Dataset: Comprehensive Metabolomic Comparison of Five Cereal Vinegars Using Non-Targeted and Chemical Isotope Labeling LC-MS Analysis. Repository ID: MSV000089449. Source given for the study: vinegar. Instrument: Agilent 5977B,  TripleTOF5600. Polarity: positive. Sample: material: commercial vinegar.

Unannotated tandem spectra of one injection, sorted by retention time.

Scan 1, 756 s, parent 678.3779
peaks <- data.frame(mz = c(136.074, 213.124, 284.194, 296.120, 325.168, 355.264, 377.172, 575.339, 603.339, 603.360),
  intensity = c(334, 999, 618, 532, 413, 388, 356, 934, 281, 309))

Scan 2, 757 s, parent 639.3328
peaks <- data.frame(mz = c(86.098, 227.105, 243.140, 327.133, 367.234, 395.226, 496.269, 524.277, 621.237, 639.330),
  intensity = c(167, 118, 92, 142, 430, 272, 164, 738, 98, 999))

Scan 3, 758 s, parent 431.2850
peaks <- data.frame(mz = c(72.082, 86.099, 173.129, 187.114, 201.121, 245.185, 272.175, 282.183, 300.185, 332.218),
  intensity = c(353, 999, 627, 188, 266, 814, 200, 360, 229, 381))

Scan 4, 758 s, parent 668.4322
peaks <- data.frame(mz = c(86.099, 185.166, 213.150, 213.161, 244.129, 312.226, 327.122, 425.323, 650.280, 668.439),
  intensity = c(118, 260, 127, 210, 558, 999, 147, 382, 118, 657))

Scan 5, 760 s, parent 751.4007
peaks <- data.frame(mz = c(235.142, 263.139, 279.135, 376.185, 489.268, 733.253, 751.393),
  intensity = c(48, 56, 332, 999, 99, 55, 599))

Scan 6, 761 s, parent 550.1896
peaks <- data.frame(mz = c(201.121, 221.088, 263.081, 335.056, 349.069, 367.077, 367.093, 441.110, 514.174, 532.133),
  intensity = c(136, 152, 259, 420, 369, 999, 500, 483, 116, 177))

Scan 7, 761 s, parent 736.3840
peaks <- data.frame(mz = c(144.098, 257.189, 285.178, 342.208, 432.226, 441.260, 498.287, 633.332, 661.357, 700.274),
  intensity = c(335, 279, 382, 999, 344, 311, 428, 263, 291, 346))

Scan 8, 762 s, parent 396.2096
peaks <- data.frame(mz = c(70.065, 140.073, 187.088, 194.093, 221.129, 253.157, 283.129, 297.141, 378.211, 396.208),
  intensity = c(73, 201, 125, 97, 91, 83, 460, 397, 161, 999))

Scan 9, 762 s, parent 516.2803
peaks <- data.frame(mz = c(70.068, 144.101, 209.095, 226.121, 254.136, 255.130, 300.127, 357.184, 373.188, 516.288),
  intensity = c(98, 105, 84, 117, 70, 232, 67, 110, 282, 999))

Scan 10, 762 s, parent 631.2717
peaks <- data.frame(mz = c(180.064, 327.130),
  intensity = c(95, 999))

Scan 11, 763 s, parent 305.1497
peaks <- data.frame(mz = c(70.067, 112.074, 116.068, 120.079, 140.067),
  intensity = c(999, 401, 42, 120, 87))

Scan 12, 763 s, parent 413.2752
peaks <- data.frame(mz = c(86.098, 116.073, 157.133, 185.126, 215.137, 229.156, 229.166, 253.199, 298.213, 413.276),
  intensity = c(890, 261, 555, 999, 190, 454, 146, 310, 544, 264))

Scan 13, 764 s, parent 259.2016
peaks <- data.frame(mz = c(55.058, 69.073, 72.083, 86.098, 146.117, 185.163),
  intensity = c(98, 220, 609, 999, 496, 48))

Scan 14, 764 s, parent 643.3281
peaks <- data.frame(mz = c(215.133, 235.083, 296.163, 381.244, 409.240, 492.306, 510.287, 597.229, 625.281, 625.337),
  intensity = c(177, 185, 234, 251, 260, 369, 999, 221, 359, 264))

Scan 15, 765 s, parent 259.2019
peaks <- data.frame(mz = c(55.058, 57.061, 69.072, 72.083, 86.098, 146.117, 185.163),
  intensity = c(121, 42, 243, 562, 999, 470, 49))

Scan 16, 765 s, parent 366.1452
peaks <- data.frame(mz = c(91.058, 128.049, 132.047, 145.080, 146.060, 173.070, 302.145, 303.118, 320.131, 348.126),
  intensity = c(124, 570, 369, 207, 999, 162, 167, 334, 147, 473))

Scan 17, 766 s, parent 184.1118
peaks <- data.frame(mz = c(115.056, 128.062, 141.069, 154.066, 156.079, 166.064, 167.071, 168.079, 169.087, 184.110),
  intensity = c(193, 112, 380, 102, 135, 110, 659, 567, 999, 863))

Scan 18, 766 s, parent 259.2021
peaks <- data.frame(mz = c(55.056, 69.072, 72.083, 86.098, 146.117, 185.163),
  intensity = c(105, 193, 596, 999, 489, 55))

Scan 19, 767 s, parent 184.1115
peaks <- data.frame(mz = c(115.054, 139.055, 141.069, 154.065, 156.079, 166.067, 167.072, 168.080, 169.087, 184.108),
  intensity = c(157, 87, 458, 146, 119, 99, 537, 725, 999, 675))

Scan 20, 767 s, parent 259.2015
peaks <- data.frame(mz = c(55.058, 69.072, 72.083, 86.099, 146.116, 185.165),
  intensity = c(99, 182, 631, 999, 519, 62))

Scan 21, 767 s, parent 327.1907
peaks <- data.frame(mz = c(70.067, 71.052, 86.098, 98.984, 99.044, 116.071, 132.077, 153.072, 184.137, 291.192),
  intensity = c(452, 183, 674, 344, 459, 999, 183, 90, 480, 99))

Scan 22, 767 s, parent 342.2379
peaks <- data.frame(mz = c(70.067, 72.083, 146.115, 153.072, 169.133, 197.128, 199.146, 211.102, 245.183, 296.185),
  intensity = c(728, 121, 247, 53, 999, 400, 97, 50, 269, 89))

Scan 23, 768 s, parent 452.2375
peaks <- data.frame(mz = c(70.068, 100.079, 115.088, 146.081, 259.167, 287.165, 309.154, 434.164, 434.210, 434.252),
  intensity = c(293, 590, 395, 712, 593, 999, 777, 384, 614, 307))

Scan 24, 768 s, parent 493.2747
peaks <- data.frame(mz = c(136.078, 282.154, 283.159, 314.135, 322.180, 334.177, 350.222, 396.228, 475.191, 493.270),
  intensity = c(31, 66, 29, 31, 31, 32, 65, 100, 38, 999))

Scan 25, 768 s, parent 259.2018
peaks <- data.frame(mz = c(55.057, 57.062, 69.072, 72.083, 86.098, 146.117),
  intensity = c(161, 52, 319, 622, 999, 541))

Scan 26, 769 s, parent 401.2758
peaks <- data.frame(mz = c(72.083, 86.098, 143.117, 171.112, 227.098, 231.168, 245.179, 270.179, 283.129, 383.157),
  intensity = c(778, 678, 999, 753, 474, 995, 329, 905, 574, 385))

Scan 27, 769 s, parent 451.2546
peaks <- data.frame(mz = c(86.098, 120.080, 181.095, 223.141, 306.170, 309.155, 348.234, 354.216, 433.222, 451.248),
  intensity = c(109, 86, 47, 52, 91, 46, 97, 49, 54, 999))

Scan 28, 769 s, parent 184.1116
peaks <- data.frame(mz = c(115.054, 128.060, 141.068, 154.064, 156.080, 166.067, 167.072, 168.080, 169.087, 184.111),
  intensity = c(145, 76, 302, 112, 116, 113, 356, 520, 999, 678))

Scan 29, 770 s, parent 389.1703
peaks <- data.frame(mz = c(86.097, 198.072, 211.083, 211.093, 260.045, 267.991, 268.008, 299.105, 343.115, 356.082),
  intensity = c(504, 326, 385, 385, 427, 434, 379, 458, 490, 999))

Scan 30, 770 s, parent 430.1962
peaks <- data.frame(mz = c(178.092, 182.042, 184.060, 230.155, 237.129, 283.125, 283.141, 371.141, 412.192, 430.197),
  intensity = c(66, 151, 169, 50, 51, 257, 132, 64, 84, 999))

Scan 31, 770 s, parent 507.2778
peaks <- data.frame(mz = c(70.067, 120.076, 144.105, 247.120, 269.164, 320.096, 411.130, 461.168, 489.161, 489.221),
  intensity = c(378, 413, 603, 631, 329, 359, 407, 647, 444, 999))

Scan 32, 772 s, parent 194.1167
peaks <- data.frame(mz = c(58.068, 77.040, 79.059, 91.054, 107.047, 108.081, 135.046, 194.119),
  intensity = c(101, 503, 78, 168, 999, 46, 765, 184))

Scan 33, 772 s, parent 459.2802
peaks <- data.frame(mz = c(72.083, 86.093, 201.115, 201.129, 229.125, 231.172, 268.088, 313.125, 328.173, 369.064),
  intensity = c(253, 237, 302, 782, 999, 388, 279, 302, 308, 327))

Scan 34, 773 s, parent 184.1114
peaks <- data.frame(mz = c(115.052, 127.053, 128.066, 141.066, 154.067, 156.078, 167.072, 168.079, 169.087, 184.108),
  intensity = c(213, 85, 105, 345, 148, 177, 671, 661, 999, 920))

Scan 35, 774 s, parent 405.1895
peaks <- data.frame(mz = c(84.086, 146.062, 167.072, 193.077, 236.110, 262.187, 271.165, 359.212, 387.193, 405.189),
  intensity = c(111, 183, 999, 154, 124, 163, 299, 115, 397, 751))

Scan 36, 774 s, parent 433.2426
peaks <- data.frame(mz = c(70.067, 86.098, 120.083, 127.085, 155.080, 217.130, 263.138, 271.061, 320.157, 433.240),
  intensity = c(325, 60, 58, 122, 129, 68, 999, 390, 95, 211))

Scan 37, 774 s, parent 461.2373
peaks <- data.frame(mz = c(72.082, 120.083, 215.134, 219.146, 247.142, 265.120, 346.194, 346.215, 364.183, 443.150),
  intensity = c(186, 487, 278, 999, 855, 238, 122, 256, 736, 154))

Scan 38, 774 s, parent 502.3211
peaks <- data.frame(mz = c(86.098, 240.136, 241.078, 245.176, 245.190, 326.167, 354.150, 354.171, 439.257, 485.257),
  intensity = c(999, 364, 330, 385, 402, 727, 484, 379, 469, 443))

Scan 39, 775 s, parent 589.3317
peaks <- data.frame(mz = c(183.150, 211.145, 237.116, 282.182, 325.214, 353.228, 379.192, 396.274, 424.253, 440.245),
  intensity = c(846, 625, 346, 599, 373, 337, 280, 411, 999, 301))

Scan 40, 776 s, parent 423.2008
peaks <- data.frame(mz = c(167.069, 181.089, 193.086, 219.103, 252.123, 263.116, 282.113, 287.086, 323.134, 405.152),
  intensity = c(999, 156, 230, 135, 184, 242, 250, 140, 238, 266))

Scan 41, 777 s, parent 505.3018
peaks <- data.frame(mz = c(86.097, 116.068, 136.078, 215.140, 229.156, 249.162, 277.154, 390.236, 469.153, 505.302),
  intensity = c(233, 132, 288, 47, 288, 750, 999, 267, 56, 44))

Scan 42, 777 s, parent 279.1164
peaks <- data.frame(mz = c(91.056, 93.036, 121.030, 149.023, 201.045, 231.113),
  intensity = c(42, 40, 94, 999, 97, 110))

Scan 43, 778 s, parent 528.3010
peaks <- data.frame(mz = c(70.067, 86.096, 187.069, 229.154, 272.158, 300.157, 385.236, 413.242, 415.220, 510.225),
  intensity = c(124, 398, 412, 314, 176, 999, 151, 997, 97, 161))

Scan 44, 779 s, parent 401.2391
peaks <- data.frame(mz = c(86.098, 157.060, 175.068, 208.046, 217.085, 242.144, 315.091, 343.106, 383.159, 383.207),
  intensity = c(519, 386, 365, 398, 500, 314, 999, 433, 873, 374))

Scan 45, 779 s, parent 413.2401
peaks <- data.frame(mz = c(70.068, 86.098, 132.098, 157.130, 169.060, 210.056, 230.097, 231.113, 254.152, 413.234),
  intensity = c(308, 999, 540, 333, 265, 237, 248, 248, 879, 996))

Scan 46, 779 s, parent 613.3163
peaks <- data.frame(mz = c(129.067, 240.095, 352.117, 355.067, 357.053, 360.182, 369.143, 482.204, 482.228, 613.311),
  intensity = c(295, 626, 349, 219, 186, 198, 999, 230, 534, 659))

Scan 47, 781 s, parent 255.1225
peaks <- data.frame(mz = c(94.042, 122.036, 137.061, 164.052, 179.072),
  intensity = c(98, 143, 999, 46, 272))

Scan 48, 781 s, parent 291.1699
peaks <- data.frame(mz = c(70.067, 107.049, 110.068, 120.082, 149.960, 149.979, 153.132, 194.117, 217.138, 273.135),
  intensity = c(999, 41, 42, 246, 97, 49, 66, 415, 78, 44))

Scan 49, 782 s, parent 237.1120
peaks <- data.frame(mz = c(56.969, 66.047, 77.041, 91.048, 94.040, 98.980, 107.049, 132.901, 137.058, 191.087),
  intensity = c(251, 169, 274, 417, 404, 166, 172, 288, 999, 345))

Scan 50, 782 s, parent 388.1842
peaks <- data.frame(mz = c(73.047, 207.012, 245.125, 250.969, 265.016, 266.999, 281.051, 355.065, 370.187, 371.098),
  intensity = c(153, 143, 232, 186, 161, 999, 353, 478, 214, 143))

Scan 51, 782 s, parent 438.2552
peaks <- data.frame(mz = c(144.095, 166.086, 267.171, 279.181, 325.151, 325.175, 335.197, 380.255, 420.216, 438.249),
  intensity = c(68, 104, 158, 161, 72, 174, 110, 63, 66, 999))

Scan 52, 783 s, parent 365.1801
peaks <- data.frame(mz = c(86.101, 135.079, 147.075, 163.075, 206.089, 288.123, 301.119, 306.133, 347.152, 365.176),
  intensity = c(187, 328, 244, 999, 462, 273, 210, 704, 225, 918))

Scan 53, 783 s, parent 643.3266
peaks <- data.frame(mz = c(199.069, 217.079, 243.132, 268.168, 365.188, 494.221, 510.278, 512.228, 625.259, 643.318),
  intensity = c(396, 840, 259, 340, 496, 693, 352, 682, 416, 999))

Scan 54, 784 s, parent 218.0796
peaks <- data.frame(mz = c(56.970, 84.085, 129.066, 132.081, 134.100, 144.085, 156.101, 175.077, 182.118, 200.128),
  intensity = c(81, 182, 75, 57, 96, 79, 155, 66, 178, 999))

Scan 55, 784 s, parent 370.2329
peaks <- data.frame(mz = c(55.057, 70.067, 72.083, 86.098, 114.090, 116.070, 128.107, 215.137, 229.156, 255.167),
  intensity = c(143, 329, 650, 999, 140, 915, 261, 290, 184, 260))

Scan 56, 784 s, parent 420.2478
peaks <- data.frame(mz = c(70.067, 86.099, 96.045, 116.069, 182.156, 209.128, 277.191, 305.188, 325.217, 420.242),
  intensity = c(54, 47, 86, 61, 102, 73, 646, 109, 65, 999))

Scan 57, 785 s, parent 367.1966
peaks <- data.frame(mz = c(72.084, 93.047, 110.071, 136.080, 138.088, 156.077, 254.108, 254.135, 268.108, 321.201),
  intensity = c(247, 151, 771, 182, 184, 999, 249, 142, 256, 320))

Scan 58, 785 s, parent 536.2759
peaks <- data.frame(mz = c(72.084, 86.099, 280.162, 281.048, 326.967, 393.247, 415.038, 421.243, 503.111, 536.271),
  intensity = c(139, 141, 213, 517, 163, 646, 148, 231, 195, 999))

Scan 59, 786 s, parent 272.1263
peaks <- data.frame(mz = c(77.040, 79.056, 103.054, 107.047, 109.055, 124.074, 131.044, 208.096, 226.103, 272.130),
  intensity = c(250, 385, 904, 221, 202, 999, 290, 431, 419, 852))

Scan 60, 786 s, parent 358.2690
peaks <- data.frame(mz = c(69.072, 86.098, 199.181, 227.174, 245.186),
  intensity = c(62, 999, 719, 266, 247))

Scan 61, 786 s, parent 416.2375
peaks <- data.frame(mz = c(86.099, 144.105, 153.022, 154.023, 158.080, 209.048, 210.052, 227.056, 228.061, 398.157),
  intensity = c(236, 165, 288, 130, 142, 632, 688, 991, 999, 142))

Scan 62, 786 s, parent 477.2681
peaks <- data.frame(mz = c(70.066, 116.074, 120.082, 187.146, 215.138, 221.118, 263.144, 268.153, 414.192, 436.143),
  intensity = c(284, 142, 264, 854, 500, 196, 999, 144, 179, 184))

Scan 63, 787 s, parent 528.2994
peaks <- data.frame(mz = c(86.098, 144.100, 185.128, 215.139, 233.148, 296.157, 381.241, 409.245, 510.290, 528.298),
  intensity = c(623, 265, 155, 146, 294, 516, 418, 837, 999, 753))

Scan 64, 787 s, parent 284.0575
peaks <- data.frame(mz = c(70.959, 72.938, 126.983, 150.980, 168.995, 174.985, 176.999, 207.010, 225.020, 243.029),
  intensity = c(80, 167, 210, 72, 319, 94, 93, 129, 999, 432))

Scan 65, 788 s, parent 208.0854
peaks <- data.frame(mz = c(55.059, 56.968, 71.956, 97.103, 119.016, 133.001, 135.014, 153.025, 165.020, 191.038),
  intensity = c(323, 244, 286, 151, 304, 140, 163, 999, 322, 262))

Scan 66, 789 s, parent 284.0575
peaks <- data.frame(mz = c(70.959, 72.939, 126.983, 150.981, 168.995, 174.982, 176.998, 207.010, 225.021, 243.032),
  intensity = c(75, 118, 279, 86, 273, 114, 91, 104, 999, 405))

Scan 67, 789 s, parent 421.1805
peaks <- data.frame(mz = c(215.066, 231.079, 233.075, 321.160, 337.162, 339.170, 355.167, 365.149, 383.162, 401.172),
  intensity = c(151, 74, 368, 79, 168, 138, 150, 110, 999, 433))

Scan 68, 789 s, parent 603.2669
peaks <- data.frame(mz = c(209.047, 227.057, 245.066, 415.161),
  intensity = c(201, 605, 41, 999))

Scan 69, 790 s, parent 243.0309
peaks <- data.frame(mz = c(55.056, 55.936, 70.961, 103.052, 126.983, 168.987, 183.063, 195.094, 225.011, 227.126),
  intensity = c(165, 332, 187, 300, 542, 96, 300, 413, 999, 334))

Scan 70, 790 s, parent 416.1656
peaks <- data.frame(mz = c(153.020, 154.026, 191.039, 192.037, 209.051, 210.050, 227.057, 228.060, 269.083, 416.163),
  intensity = c(209, 130, 96, 193, 688, 616, 842, 941, 114, 999))

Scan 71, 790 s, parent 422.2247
peaks <- data.frame(mz = c(210.078, 279.167, 320.158, 323.155, 325.171, 384.161, 384.179, 402.183, 404.215, 422.220),
  intensity = c(69, 71, 76, 145, 120, 256, 88, 124, 62, 999))

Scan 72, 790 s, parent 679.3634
peaks <- data.frame(mz = c(239.101, 342.195, 342.212, 356.202, 413.276, 463.281, 491.087, 661.321, 662.405, 679.357),
  intensity = c(132, 211, 211, 188, 116, 215, 189, 330, 165, 999))

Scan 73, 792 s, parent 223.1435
peaks <- data.frame(mz = c(80.051, 118.997, 133.015, 136.113, 153.137, 164.985, 189.025, 191.000, 195.151, 207.032),
  intensity = c(215, 92, 137, 426, 90, 99, 110, 813, 144, 999))

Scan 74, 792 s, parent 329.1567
peaks <- data.frame(mz = c(69.074, 86.098, 98.986, 99.045, 166.125, 184.133, 186.096, 212.135, 230.078, 329.159),
  intensity = c(180, 999, 196, 469, 165, 441, 141, 194, 150, 953))

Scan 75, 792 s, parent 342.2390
peaks <- data.frame(mz = c(70.067, 152.061, 158.100, 169.084, 169.132, 183.092, 211.087, 245.180, 278.166, 324.138),
  intensity = c(291, 90, 73, 133, 180, 999, 233, 91, 97, 131))

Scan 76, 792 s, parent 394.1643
peaks <- data.frame(mz = c(86.100, 120.083, 170.099, 201.125, 216.095, 244.097, 270.105, 376.127, 379.155, 394.167),
  intensity = c(220, 130, 93, 202, 140, 783, 146, 138, 92, 999))

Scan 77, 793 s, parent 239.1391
peaks <- data.frame(mz = c(109.077, 122.084, 123.090, 124.099, 138.080, 152.095, 153.101, 165.096, 179.085, 195.149),
  intensity = c(177, 198, 254, 166, 187, 999, 724, 205, 293, 885))

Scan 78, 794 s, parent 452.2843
peaks <- data.frame(mz = c(70.067, 86.098, 115.086, 120.082, 197.128, 254.098, 257.086, 307.165, 353.162, 434.168),
  intensity = c(428, 395, 999, 224, 239, 489, 218, 418, 993, 284))

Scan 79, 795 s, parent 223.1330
peaks <- data.frame(mz = c(73.047, 80.049, 118.998, 133.012, 137.100, 160.955, 162.967, 164.984, 191.001, 207.030),
  intensity = c(100, 63, 77, 67, 55, 101, 140, 116, 999, 824))

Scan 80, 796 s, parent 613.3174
peaks <- data.frame(mz = c(86.099, 197.127, 247.128, 268.167, 296.159, 318.162, 339.200, 367.197, 452.293, 480.282),
  intensity = c(100, 97, 210, 185, 821, 103, 298, 999, 139, 841))

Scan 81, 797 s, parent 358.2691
peaks <- data.frame(mz = c(69.071, 70.068, 86.098, 199.130, 199.180, 227.174, 245.183, 245.194),
  intensity = c(51, 41, 999, 48, 866, 222, 42, 68))

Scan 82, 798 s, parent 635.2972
peaks <- data.frame(mz = c(259.203, 361.160, 361.186, 474.274, 520.268, 520.294, 589.180, 617.184, 617.270, 635.303),
  intensity = c(39, 38, 46, 110, 60, 46, 39, 60, 30, 999))

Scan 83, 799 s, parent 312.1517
peaks <- data.frame(mz = c(151.093, 162.089, 181.072, 206.161, 207.150, 249.160, 249.176, 253.162, 282.114, 294.202),
  intensity = c(84, 116, 123, 164, 99, 108, 270, 999, 115, 117))

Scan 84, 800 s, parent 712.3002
peaks <- data.frame(mz = c(86.098, 132.102, 133.105, 197.128, 198.131, 225.126, 271.098, 338.210, 356.216, 357.223),
  intensity = c(291, 851, 183, 477, 218, 132, 136, 106, 999, 896))

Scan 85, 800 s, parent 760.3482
peaks <- data.frame(mz = c(183.148, 286.174, 405.161, 457.165, 475.172, 657.344, 685.310, 742.234, 742.320, 760.345),
  intensity = c(430, 999, 640, 680, 396, 408, 595, 619, 371, 996))

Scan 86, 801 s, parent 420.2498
peaks <- data.frame(mz = c(70.070, 96.043, 116.069, 182.154, 197.116, 277.192, 305.174, 305.194, 325.215, 374.199),
  intensity = c(65, 59, 80, 107, 63, 999, 83, 65, 192, 58))

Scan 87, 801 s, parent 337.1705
peaks <- data.frame(mz = c(122.065, 134.059, 162.085, 166.084, 191.077, 198.097, 207.065, 301.061, 319.164, 321.128),
  intensity = c(636, 333, 367, 695, 298, 304, 414, 999, 257, 709))

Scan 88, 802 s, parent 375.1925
peaks <- data.frame(mz = c(86.099, 132.098, 154.055, 166.084, 170.049, 172.073, 194.076, 197.121, 235.076, 283.132),
  intensity = c(978, 407, 247, 342, 404, 261, 431, 295, 999, 521))

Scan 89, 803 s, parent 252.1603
peaks <- data.frame(mz = c(95.043, 122.060, 123.070, 138.091, 146.063, 163.094, 174.092, 252.161),
  intensity = c(199, 317, 512, 910, 67, 71, 49, 999))

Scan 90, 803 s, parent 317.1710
peaks <- data.frame(mz = c(72.082, 86.098, 90.019, 132.105, 158.079, 197.130, 214.088, 242.075, 271.117, 317.174),
  intensity = c(227, 999, 169, 239, 224, 208, 500, 185, 636, 476))

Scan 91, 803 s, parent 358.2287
peaks <- data.frame(mz = c(69.074, 84.046, 86.098, 132.102, 198.136, 199.131, 199.179, 227.176, 245.189, 340.176),
  intensity = c(77, 53, 999, 78, 75, 139, 732, 236, 107, 90))

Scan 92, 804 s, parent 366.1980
peaks <- data.frame(mz = c(91.058, 140.029, 207.103, 234.084, 253.113, 295.131, 320.184, 330.224, 348.113, 348.222),
  intensity = c(201, 136, 165, 175, 999, 131, 240, 139, 286, 161))

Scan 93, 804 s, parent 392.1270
peaks <- data.frame(mz = c(149.021, 150.029, 180.058, 196.069, 233.115, 249.167, 257.003, 279.132, 295.157, 300.055),
  intensity = c(931, 411, 626, 297, 216, 223, 255, 999, 470, 258))

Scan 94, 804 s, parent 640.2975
peaks <- data.frame(mz = c(253.088, 262.093, 332.073, 350.153, 350.177, 362.118, 394.164, 394.185, 550.233, 622.177),
  intensity = c(154, 202, 253, 182, 182, 185, 999, 151, 130, 138))

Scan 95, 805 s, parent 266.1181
peaks <- data.frame(mz = c(91.057, 129.066, 150.024, 150.983, 152.107, 174.123, 195.046, 198.024, 242.033, 243.047),
  intensity = c(383, 265, 254, 999, 351, 512, 361, 401, 383, 222))

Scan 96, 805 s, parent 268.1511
peaks <- data.frame(mz = c(79.057, 136.055, 148.106, 151.081, 163.075, 167.072, 209.079, 233.085, 252.107, 268.148),
  intensity = c(94, 170, 65, 98, 135, 206, 115, 202, 316, 999))

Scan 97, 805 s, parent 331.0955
peaks <- data.frame(mz = c(150.982, 160.076, 242.031, 285.091, 303.098),
  intensity = c(190, 68, 60, 999, 49))

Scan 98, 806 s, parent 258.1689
peaks <- data.frame(mz = c(68.051, 86.094, 91.058, 121.057, 132.082, 142.043, 158.104, 209.113, 211.106, 240.093),
  intensity = c(355, 997, 205, 355, 371, 512, 405, 466, 468, 999))

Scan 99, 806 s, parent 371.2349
peaks <- data.frame(mz = c(73.049, 136.076, 222.934, 248.991, 250.965, 265.016, 266.998, 281.040, 281.051, 355.069),
  intensity = c(317, 94, 94, 208, 589, 147, 999, 65, 159, 354))

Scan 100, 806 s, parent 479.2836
peaks <- data.frame(mz = c(86.096, 116.076, 166.085, 173.131, 201.121, 279.168, 285.087, 314.199, 433.115, 461.088),
  intensity = c(472, 235, 319, 914, 636, 627, 245, 999, 303, 250))
